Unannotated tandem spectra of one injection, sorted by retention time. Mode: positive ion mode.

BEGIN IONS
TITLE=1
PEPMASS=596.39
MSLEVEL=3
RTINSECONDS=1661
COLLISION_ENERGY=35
324.2678 9
350.1740 8
406.3803 21
465.4187 7
483.5880 19
534.3530 11
560.5412 13
568.3712 100
578.3571 83
589.0932 7
END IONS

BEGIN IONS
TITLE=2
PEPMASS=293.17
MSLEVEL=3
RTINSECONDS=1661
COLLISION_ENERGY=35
149.0019 5
166.9759 16
234.8934 8
275.1925 100
END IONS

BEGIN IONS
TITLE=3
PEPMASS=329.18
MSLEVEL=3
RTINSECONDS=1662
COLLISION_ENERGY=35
98.0240 6
148.9457 12
185.0932 13
298.9681 15
311.1619 100
END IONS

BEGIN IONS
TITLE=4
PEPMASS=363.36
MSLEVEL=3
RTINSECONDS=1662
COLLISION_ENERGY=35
297.2363 3
331.2165 4
333.3273 10
336.5583 10
340.4222 7
345.3753 37
346.3108 6
349.3005 3
354.1999 100
354.8498 19
END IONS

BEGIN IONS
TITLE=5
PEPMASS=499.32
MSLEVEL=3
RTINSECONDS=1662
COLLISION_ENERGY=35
176.1885 6
194.9446 16
215.0395 5
222.0760 6
239.1046 86
290.2766 5
352.3044 100
398.4178 5
446.3480 11
481.3804 35
END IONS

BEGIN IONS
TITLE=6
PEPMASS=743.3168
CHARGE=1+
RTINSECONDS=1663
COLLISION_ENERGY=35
352.2633 6
483.2765 27
499.4138 25
550.5369 4
568.4494 9
578.4436 10
596.3620 100
689.5070 5
725.3423 17
726.4589 10
END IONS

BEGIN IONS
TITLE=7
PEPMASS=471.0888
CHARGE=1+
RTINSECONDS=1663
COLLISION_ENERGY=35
219.1328 33
308.8671 47
345.0115 100
421.8825 24
423.0426 30
428.9647 41
452.7775 67
453.4473 31
457.0915 31
462.4117 81
END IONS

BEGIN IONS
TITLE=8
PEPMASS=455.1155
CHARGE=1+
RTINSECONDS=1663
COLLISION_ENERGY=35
215.1259 12
275.1041 25
293.0841 100
329.2299 70
364.8702 18
407.0574 9
419.3195 14
427.2495 31
431.1991 10
437.2729 14
END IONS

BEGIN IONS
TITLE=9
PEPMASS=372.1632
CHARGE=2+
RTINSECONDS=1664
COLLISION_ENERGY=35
217.1382 10
245.0120 27
246.0722 3
345.4094 3
354.0882 6
354.7580 8
363.3256 100
499.3344 55
500.3087 9
596.2315 6
END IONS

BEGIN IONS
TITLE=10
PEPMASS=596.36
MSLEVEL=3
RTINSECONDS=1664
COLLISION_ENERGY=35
352.1719 8
449.2930 14
455.3828 9
465.3046 5
483.2365 27
509.4236 8
550.4438 13
560.3128 15
568.5242 29
578.3344 100
END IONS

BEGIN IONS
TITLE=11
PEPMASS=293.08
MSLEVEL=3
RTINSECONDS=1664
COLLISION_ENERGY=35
148.9439 3
167.1575 2
265.1544 5
275.1261 100
END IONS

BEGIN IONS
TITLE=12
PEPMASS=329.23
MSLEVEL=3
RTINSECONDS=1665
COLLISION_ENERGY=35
184.9496 75
233.5819 37
299.1573 100
311.2094 37
END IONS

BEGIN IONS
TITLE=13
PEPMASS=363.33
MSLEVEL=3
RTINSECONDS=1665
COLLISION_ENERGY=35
265.1960 3
296.4579 5
331.4915 6
333.4005 10
336.6027 5
340.2957 3
345.4954 40
346.2638 5
349.6783 3
354.2862 100
END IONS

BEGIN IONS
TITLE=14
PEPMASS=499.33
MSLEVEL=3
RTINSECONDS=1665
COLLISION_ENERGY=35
193.2469 4
195.1140 10
221.3994 9
239.0946 89
316.4321 4
352.3288 100
398.2663 16
446.4383 25
464.2697 12
481.4140 19
END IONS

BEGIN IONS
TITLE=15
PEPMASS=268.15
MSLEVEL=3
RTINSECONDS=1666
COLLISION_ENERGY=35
165.9948 3
212.0612 100
252.1649 6
END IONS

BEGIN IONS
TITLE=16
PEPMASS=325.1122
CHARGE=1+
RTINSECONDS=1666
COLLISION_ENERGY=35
126.9972 4
229.2355 7
253.1365 8
258.9135 12
268.1700 100
269.2126 92
270.9961 18
288.9248 74
307.1249 31
309.2649 8
END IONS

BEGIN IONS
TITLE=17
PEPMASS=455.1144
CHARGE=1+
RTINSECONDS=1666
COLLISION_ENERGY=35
215.1823 39
240.1112 7
275.2662 12
293.0284 100
328.1000 8
329.1094 59
407.0841 10
427.1959 61
436.3721 10
437.1386 6
END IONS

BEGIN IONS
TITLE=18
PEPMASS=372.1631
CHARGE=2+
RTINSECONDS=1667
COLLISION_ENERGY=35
198.9456 3
217.1263 10
245.0737 33
327.2595 5
354.3192 20
363.3398 100
364.3481 3
499.3131 49
500.4472 14
596.1010 5
END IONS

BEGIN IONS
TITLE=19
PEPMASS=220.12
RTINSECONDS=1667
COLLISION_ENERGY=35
71.9400 2
89.9324 19
174.0885 6
184.0813 19
202.0341 100
END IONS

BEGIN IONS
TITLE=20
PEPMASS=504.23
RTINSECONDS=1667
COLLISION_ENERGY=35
181.0363 22
244.9723 54
260.2172 69
313.1716 71
330.2780 33
357.9370 100
384.0124 18
431.6876 36
476.6805 45
485.5794 32
END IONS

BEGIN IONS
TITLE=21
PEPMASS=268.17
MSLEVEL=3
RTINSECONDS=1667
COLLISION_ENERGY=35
184.2008 3
212.1262 100
252.1931 6
END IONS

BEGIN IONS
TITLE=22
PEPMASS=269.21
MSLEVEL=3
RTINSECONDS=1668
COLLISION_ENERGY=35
167.0806 3
184.1248 2
185.2473 3
212.1752 46
213.0956 100
224.7135 4
241.2699 2
251.3607 3
253.2313 18
END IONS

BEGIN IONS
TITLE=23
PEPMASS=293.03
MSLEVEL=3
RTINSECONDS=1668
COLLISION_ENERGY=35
148.9365 16
218.3209 24
275.1452 100
END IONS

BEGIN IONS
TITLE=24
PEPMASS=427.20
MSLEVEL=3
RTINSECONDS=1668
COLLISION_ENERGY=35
246.9848 2
265.0381 100
329.1747 7
END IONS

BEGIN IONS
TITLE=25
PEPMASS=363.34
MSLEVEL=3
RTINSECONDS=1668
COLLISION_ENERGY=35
287.8383 4
319.6553 4
328.1128 6
331.2415 5
333.1995 8
336.7147 7
342.6746 6
345.5056 37
354.2570 100
355.0151 15
END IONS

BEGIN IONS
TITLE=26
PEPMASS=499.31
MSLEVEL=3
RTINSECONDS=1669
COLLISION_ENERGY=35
195.0255 10
222.0989 14
239.1725 81
334.3465 5
352.2307 100
398.7669 7
446.3532 32
464.4854 8
465.6805 6
481.3288 24
END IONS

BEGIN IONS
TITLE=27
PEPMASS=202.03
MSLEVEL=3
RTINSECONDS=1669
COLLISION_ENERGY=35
97.7307 3
99.9444 2
115.9408 8
124.0623 4
141.8320 7
165.9319 5
174.0567 15
184.0464 100
END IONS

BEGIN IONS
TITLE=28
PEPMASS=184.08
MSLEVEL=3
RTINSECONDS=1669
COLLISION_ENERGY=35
71.8372 3
85.9795 8
94.9062 3
112.1512 11
123.8516 23
141.9526 100
155.7495 8
166.0686 61
END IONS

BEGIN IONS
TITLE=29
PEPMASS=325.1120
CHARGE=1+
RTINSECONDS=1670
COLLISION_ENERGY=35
163.1326 6
228.9068 6
252.9782 7
264.9623 8
268.1826 76
269.2168 79
270.8627 28
278.8873 10
288.9135 100
307.0824 39
END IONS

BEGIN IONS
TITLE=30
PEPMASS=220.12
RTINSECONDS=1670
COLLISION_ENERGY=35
89.9268 19
115.9214 3
174.1036 3
184.0507 23
202.0383 100
END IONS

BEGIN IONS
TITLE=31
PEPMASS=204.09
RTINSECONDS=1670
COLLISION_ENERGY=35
95.9522 13
113.9792 43
125.9660 43
138.0203 17
143.9203 59
144.9597 12
150.0424 7
155.9632 15
167.9958 100
186.0037 56
END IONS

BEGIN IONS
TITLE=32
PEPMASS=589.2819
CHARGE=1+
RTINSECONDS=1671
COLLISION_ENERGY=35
285.8192 15
316.1149 16
367.1096 23
385.3259 87
402.1580 17
403.2275 100
445.4661 14
517.2623 15
564.9269 25
576.6826 25
END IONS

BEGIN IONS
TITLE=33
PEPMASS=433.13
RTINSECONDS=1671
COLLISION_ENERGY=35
252.8116 9
271.0108 100
289.0673 4
307.2444 12
366.1915 4
390.3751 6
396.9634 39
405.1811 4
415.4232 16
416.3327 26
END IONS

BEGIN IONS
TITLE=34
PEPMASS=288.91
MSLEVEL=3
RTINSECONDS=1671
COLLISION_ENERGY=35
152.9043 96
271.1229 100
END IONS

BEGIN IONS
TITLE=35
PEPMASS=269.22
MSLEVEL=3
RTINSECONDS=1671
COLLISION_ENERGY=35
121.0467 3
167.8250 3
180.0821 3
183.1360 3
211.9673 24
213.1744 100
225.1917 5
253.2610 17
END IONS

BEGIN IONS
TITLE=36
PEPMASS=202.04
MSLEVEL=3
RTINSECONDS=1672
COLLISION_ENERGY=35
115.9164 17
124.0062 3
141.9118 12
156.1402 2
166.0079 4
174.0553 19
184.0014 100
END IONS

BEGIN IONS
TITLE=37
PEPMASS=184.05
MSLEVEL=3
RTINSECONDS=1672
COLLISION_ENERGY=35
71.9630 2
86.0756 9
94.8526 3
111.9662 2
113.7133 4
124.0274 22
140.1722 3
141.8428 100
156.0024 10
166.1100 38
END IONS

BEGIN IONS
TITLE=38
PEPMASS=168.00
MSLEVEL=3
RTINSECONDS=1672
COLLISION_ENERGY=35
50.3040 9
78.9302 10
109.9157 64
121.9910 13
124.1758 8
126.0785 100
126.8726 8
138.0393 15
139.9613 19
150.0416 54
END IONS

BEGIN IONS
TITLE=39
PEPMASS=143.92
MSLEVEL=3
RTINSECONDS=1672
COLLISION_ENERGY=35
98.0360 5
126.0614 100
128.7748 5
END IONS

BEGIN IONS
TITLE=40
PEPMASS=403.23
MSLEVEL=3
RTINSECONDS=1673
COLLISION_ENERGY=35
187.1038 12
195.6203 26
219.2473 8
299.1526 21
304.2565 10
367.1060 6
374.8955 28
375.5150 8
384.4354 11
385.2148 100
END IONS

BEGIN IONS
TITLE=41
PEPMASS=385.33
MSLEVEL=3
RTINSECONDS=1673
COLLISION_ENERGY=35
159.0896 55
186.4832 22
268.0271 26
286.1642 100
339.0264 18
340.3112 24
357.3624 27
367.0716 52
END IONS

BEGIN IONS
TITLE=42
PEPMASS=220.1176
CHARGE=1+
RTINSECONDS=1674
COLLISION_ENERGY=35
89.9579 17
115.9660 2
174.1513 5
184.0713 24
202.0694 100
END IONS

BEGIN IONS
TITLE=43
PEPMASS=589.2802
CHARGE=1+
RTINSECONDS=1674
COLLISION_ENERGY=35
187.1432 5
286.0107 5
339.0659 3
349.0178 6
367.1022 11
375.1295 5
385.1566 52
403.1287 100
464.4158 4
500.2385 3
END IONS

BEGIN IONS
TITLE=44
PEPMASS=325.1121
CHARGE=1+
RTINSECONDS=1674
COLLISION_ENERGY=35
126.8980 5
144.9818 6
162.8978 12
246.9265 7
268.1449 100
269.2240 82
271.0552 7
289.0154 70
293.0725 8
307.0355 31
END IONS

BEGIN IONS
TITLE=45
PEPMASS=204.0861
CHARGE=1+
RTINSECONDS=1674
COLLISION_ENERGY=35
95.9942 19
113.9705 77
125.9682 48
138.0151 44
143.9435 62
149.9458 9
156.0598 35
167.9749 100
185.9636 55
187.0902 10
END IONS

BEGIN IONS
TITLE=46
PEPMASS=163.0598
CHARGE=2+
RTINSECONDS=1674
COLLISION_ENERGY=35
84.9549 6
96.9251 5
102.7274 5
106.8784 4
114.9955 9
116.8525 54
126.9487 6
130.9642 9
134.9166 23
144.9211 100
END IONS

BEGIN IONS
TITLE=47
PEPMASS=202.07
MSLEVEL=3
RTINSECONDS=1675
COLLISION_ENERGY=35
97.9861 3
99.9747 3
115.9320 18
124.0256 5
141.9952 10
156.2066 2
165.9652 3
174.0716 14
184.0040 100
END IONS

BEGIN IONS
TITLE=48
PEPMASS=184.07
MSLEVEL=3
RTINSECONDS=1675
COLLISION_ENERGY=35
73.0275 3
86.1433 2
94.8714 6
124.0753 21
141.9115 100
156.1683 3
166.0720 58
END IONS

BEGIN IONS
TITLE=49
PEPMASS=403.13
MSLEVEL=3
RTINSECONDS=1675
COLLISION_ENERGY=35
186.1464 8
189.1025 6
219.2296 4
270.0596 6
286.3866 3
340.0321 7
367.1083 14
375.3192 5
385.1679 100
386.3081 6
END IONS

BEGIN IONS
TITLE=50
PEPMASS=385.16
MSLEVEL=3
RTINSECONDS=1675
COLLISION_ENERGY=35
183.1156 9
187.0280 10
268.0067 9
270.1447 7
286.0175 24
314.1985 13
338.9768 15
341.2974 8
357.2747 42
367.2055 100
END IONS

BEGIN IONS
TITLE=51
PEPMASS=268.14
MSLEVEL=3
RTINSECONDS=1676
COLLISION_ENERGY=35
109.0491 3
212.1638 100
END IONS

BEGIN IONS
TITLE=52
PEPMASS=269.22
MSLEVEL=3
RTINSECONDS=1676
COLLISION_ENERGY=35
166.6873 3
212.0383 35
213.1400 100
252.5989 11
253.3381 6
END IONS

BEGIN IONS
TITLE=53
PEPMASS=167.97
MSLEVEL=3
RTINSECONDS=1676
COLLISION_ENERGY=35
109.8789 89
114.3173 6
121.9913 12
125.0731 6
126.0298 100
127.0364 9
137.8568 10
140.0583 10
148.4249 8
149.9729 63
END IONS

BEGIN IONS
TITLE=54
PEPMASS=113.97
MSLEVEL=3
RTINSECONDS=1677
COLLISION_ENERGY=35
82.9809 8
95.9535 100
END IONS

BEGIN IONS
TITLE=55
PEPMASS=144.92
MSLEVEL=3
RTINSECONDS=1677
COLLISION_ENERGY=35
84.9787 20
98.9348 48
101.1399 25
116.8938 46
126.9138 100
END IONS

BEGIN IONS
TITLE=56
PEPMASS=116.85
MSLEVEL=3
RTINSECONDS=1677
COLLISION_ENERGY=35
68.9296 90
70.7398 10
98.9643 100
END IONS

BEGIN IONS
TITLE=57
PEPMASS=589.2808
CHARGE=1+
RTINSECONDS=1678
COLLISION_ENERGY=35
187.0909 8
188.9814 6
286.1949 6
357.2041 8
367.1616 13
385.2399 67
397.1206 5
403.0901 100
543.2424 5
549.4059 6
END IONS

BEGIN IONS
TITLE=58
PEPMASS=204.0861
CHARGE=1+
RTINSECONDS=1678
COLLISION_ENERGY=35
95.8891 11
113.9611 64
125.9579 37
137.9733 30
143.9537 62
145.0352 7
156.0819 10
167.9930 100
176.1202 7
185.9167 35
END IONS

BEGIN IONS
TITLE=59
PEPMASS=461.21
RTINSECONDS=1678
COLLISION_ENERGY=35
242.0630 100
372.3611 5
407.2233 13
416.1321 6
438.1227 17
443.4975 32
445.3139 8
447.9898 31
451.9193 9
455.0796 12
END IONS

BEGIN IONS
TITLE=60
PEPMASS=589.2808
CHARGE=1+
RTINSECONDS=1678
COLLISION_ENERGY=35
187.1607 10
357.0276 9
385.1133 38
403.1990 100
404.3427 6
470.9369 12
498.9966 11
517.6279 11
579.5555 10
582.0561 12
END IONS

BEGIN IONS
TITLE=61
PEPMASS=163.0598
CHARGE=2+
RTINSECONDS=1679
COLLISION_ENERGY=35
96.8509 9
99.0226 2
107.0582 10
114.9424 11
116.9482 69
121.8776 2
126.9475 7
131.0151 12
134.9453 27
144.9372 100
END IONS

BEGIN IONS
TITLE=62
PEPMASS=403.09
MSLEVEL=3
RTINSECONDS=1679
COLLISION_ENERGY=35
136.7755 6
218.9871 4
356.3470 3
357.2306 7
367.4074 9
375.2677 8
385.2603 100
END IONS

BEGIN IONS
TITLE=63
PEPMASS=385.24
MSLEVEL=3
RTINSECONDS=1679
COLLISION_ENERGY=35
170.6932 35
187.1523 15
216.9451 10
286.0880 10
297.6611 4
313.7726 14
339.1036 19
341.3581 10
357.3036 100
367.4312 68
END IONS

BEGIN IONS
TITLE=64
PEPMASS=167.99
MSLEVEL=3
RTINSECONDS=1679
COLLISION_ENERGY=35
84.0777 5
108.8132 10
109.9779 89
121.9196 25
125.9429 100
126.9306 9
138.1299 28
150.0562 91
END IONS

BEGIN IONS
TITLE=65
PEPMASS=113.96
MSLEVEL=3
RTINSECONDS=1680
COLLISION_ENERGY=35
95.8904 100
END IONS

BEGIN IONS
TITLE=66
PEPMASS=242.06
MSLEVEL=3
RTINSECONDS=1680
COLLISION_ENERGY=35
111.7857 23
139.8442 21
224.1032 100
END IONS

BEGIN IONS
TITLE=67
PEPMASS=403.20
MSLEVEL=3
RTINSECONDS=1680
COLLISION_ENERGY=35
189.0905 18
217.0226 7
341.1290 9
366.8982 8
385.1569 100
END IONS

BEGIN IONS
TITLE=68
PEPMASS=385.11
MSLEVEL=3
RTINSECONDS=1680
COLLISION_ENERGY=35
171.0943 8
183.1328 19
187.0060 13
198.5927 8
205.2384 23
286.3182 54
339.3223 43
340.9302 31
357.0903 100
367.0730 15
END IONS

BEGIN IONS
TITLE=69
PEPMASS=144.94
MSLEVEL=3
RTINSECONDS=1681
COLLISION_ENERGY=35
86.9917 8
96.9075 13
98.9147 68
115.0209 12
116.7199 18
127.0128 100
END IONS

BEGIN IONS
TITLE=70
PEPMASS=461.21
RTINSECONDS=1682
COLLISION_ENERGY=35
157.1118 14
185.8590 3
242.0893 100
266.0034 6
282.2657 3
424.7770 10
433.8074 4
447.7944 20
452.4333 51
453.0940 3
END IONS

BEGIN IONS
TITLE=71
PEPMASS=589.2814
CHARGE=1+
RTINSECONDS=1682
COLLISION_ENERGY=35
187.1186 8
286.3123 7
357.1407 10
375.2322 6
385.1738 78
386.1592 8
403.2258 100
404.1508 16
571.3942 7
572.9827 6
END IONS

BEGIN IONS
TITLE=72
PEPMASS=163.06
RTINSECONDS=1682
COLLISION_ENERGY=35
85.0656 3
106.9979 7
114.8643 20
116.9927 60
126.8568 6
131.0807 10
134.8389 18
144.8136 100
END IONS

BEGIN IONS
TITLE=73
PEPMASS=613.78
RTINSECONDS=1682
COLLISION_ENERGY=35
455.4191 12
485.4504 7
516.3984 53
557.4183 100
565.3006 17
569.4500 8
570.6123 19
581.0738 75
595.4120 18
596.2670 12
END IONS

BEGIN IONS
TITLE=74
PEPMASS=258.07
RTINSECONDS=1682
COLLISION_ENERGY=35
168.9741 11
198.1906 37
211.9211 33
226.1763 28
229.7621 82
251.8787 100
END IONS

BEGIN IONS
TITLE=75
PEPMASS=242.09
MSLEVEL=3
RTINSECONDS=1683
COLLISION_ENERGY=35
112.0096 22
153.0567 6
224.1416 100
END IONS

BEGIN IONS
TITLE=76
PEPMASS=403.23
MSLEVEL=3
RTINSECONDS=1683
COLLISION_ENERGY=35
173.3048 3
228.5503 3
285.2191 3
286.3067 6
304.0428 3
359.2127 5
367.1486 13
375.5320 7
385.1985 100
386.2012 10
END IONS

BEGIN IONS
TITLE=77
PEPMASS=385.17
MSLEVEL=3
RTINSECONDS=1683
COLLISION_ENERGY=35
171.1591 15
199.2154 21
268.2028 14
286.1559 54
322.1537 12
339.2271 40
340.2151 27
349.1316 8
357.1658 59
367.3765 100
END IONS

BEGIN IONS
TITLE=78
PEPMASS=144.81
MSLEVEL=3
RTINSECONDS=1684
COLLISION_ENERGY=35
114.9700 46
117.1247 66
127.1966 100
END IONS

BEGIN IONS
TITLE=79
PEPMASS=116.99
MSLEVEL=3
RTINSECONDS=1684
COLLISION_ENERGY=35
68.9297 55
98.9742 100
END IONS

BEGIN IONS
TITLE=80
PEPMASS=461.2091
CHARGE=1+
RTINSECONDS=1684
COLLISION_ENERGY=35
211.8166 7
242.1156 100
331.3080 13
425.1281 14
443.3199 8
447.8813 27
END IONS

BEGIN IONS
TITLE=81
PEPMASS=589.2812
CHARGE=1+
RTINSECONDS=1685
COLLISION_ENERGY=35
187.1339 12
286.1614 9
340.9178 12
358.0994 14
384.4009 10
385.2814 38
385.9709 10
403.1381 100
404.1713 20
571.3925 6
END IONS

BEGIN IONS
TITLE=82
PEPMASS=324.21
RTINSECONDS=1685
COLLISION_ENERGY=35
268.2041 100
END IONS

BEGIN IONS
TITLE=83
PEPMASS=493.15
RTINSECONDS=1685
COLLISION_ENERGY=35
215.1364 5
331.1860 8
345.0896 33
363.1605 25
372.8245 5
444.7717 12
457.1161 44
463.4625 14
473.4715 6
475.1431 100
END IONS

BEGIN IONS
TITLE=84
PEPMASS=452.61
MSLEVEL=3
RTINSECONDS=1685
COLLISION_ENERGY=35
117.8521 18
312.4290 48
401.7884 80
404.8440 56
437.1873 18
443.8597 100
END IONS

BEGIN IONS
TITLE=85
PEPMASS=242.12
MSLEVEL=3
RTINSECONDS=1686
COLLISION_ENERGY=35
112.2285 6
153.0427 100
171.0465 39
224.2355 87
END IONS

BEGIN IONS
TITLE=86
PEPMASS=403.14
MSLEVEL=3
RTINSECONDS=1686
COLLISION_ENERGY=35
171.1330 11
268.2903 4
302.4753 2
304.3678 11
367.3478 36
375.0287 12
385.2177 100
END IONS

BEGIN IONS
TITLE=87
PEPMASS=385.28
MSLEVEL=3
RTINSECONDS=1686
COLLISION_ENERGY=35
183.0976 10
187.1298 11
286.1519 25
312.9667 13
339.1945 12
349.0373 12
356.6120 17
357.2646 37
367.1447 100
368.3979 13
END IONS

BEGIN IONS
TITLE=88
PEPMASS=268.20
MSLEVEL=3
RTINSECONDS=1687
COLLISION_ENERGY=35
212.1411 100
252.0856 5
END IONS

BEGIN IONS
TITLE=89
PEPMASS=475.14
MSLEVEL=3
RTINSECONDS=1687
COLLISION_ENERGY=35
255.9998 2
345.1577 60
386.1713 10
431.6350 12
443.0061 6
446.9810 6
457.1663 100
END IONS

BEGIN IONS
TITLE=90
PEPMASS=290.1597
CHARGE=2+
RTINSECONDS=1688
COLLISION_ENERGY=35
186.1651 3
200.1262 15
219.0659 20
247.0183 50
272.1298 4
281.1041 4
333.2425 100
334.2692 10
480.2943 35
481.2663 5
END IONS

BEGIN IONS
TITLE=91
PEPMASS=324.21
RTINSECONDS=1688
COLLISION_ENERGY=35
212.1133 2
268.2363 100
END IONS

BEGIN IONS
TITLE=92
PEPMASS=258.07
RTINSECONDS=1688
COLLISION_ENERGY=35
176.9400 100
191.0132 20
198.8424 26
200.0797 28
202.1253 17
217.1208 33
231.0572 21
240.1707 78
240.9684 20
243.7815 20
END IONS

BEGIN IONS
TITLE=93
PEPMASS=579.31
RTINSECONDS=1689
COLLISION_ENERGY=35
276.1053 20
333.2486 96
414.3995 34
432.2440 20
480.3433 30
518.8549 30
544.2689 23
552.1218 40
559.9222 53
561.4350 100
END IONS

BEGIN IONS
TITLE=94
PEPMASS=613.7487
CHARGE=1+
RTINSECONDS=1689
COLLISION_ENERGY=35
451.6437 36
452.5781 36
581.8240 100
588.3107 10
601.6734 88
END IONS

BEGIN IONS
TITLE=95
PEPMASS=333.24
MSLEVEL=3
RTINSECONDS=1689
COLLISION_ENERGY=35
129.0074 26
141.1545 9
168.9599 6
186.0556 100
204.1259 5
280.4624 3
297.1506 5
298.2023 47
315.2772 22
END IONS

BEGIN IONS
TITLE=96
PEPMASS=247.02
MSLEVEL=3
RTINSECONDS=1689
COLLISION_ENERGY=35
219.0509 100
219.6879 5
END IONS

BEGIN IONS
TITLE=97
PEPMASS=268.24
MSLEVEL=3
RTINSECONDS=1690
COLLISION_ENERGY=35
212.0697 100
252.1376 6
END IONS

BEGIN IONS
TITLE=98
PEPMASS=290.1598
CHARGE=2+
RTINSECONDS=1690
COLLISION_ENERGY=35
200.0451 19
219.0558 18
220.2818 4
247.0337 49
248.1208 7
281.5123 7
333.1769 100
334.3290 8
480.3607 38
481.2924 9
END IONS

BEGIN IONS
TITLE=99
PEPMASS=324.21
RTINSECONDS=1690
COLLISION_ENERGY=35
212.1882 2
268.1476 100
END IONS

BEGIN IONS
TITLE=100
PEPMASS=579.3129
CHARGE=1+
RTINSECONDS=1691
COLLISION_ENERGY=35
186.1495 45
333.2590 91
343.2615 23
414.3256 20
432.2620 66
480.4886 18
501.4720 70
544.5585 26
560.1323 51
561.3832 100
END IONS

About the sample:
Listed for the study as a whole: food metagenome, blank sample
Mass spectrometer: LTQ-FT (Thermo Fisher Scientific)
Run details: organism: food metagenome; food: Lactic acid bacteria beverages
Study: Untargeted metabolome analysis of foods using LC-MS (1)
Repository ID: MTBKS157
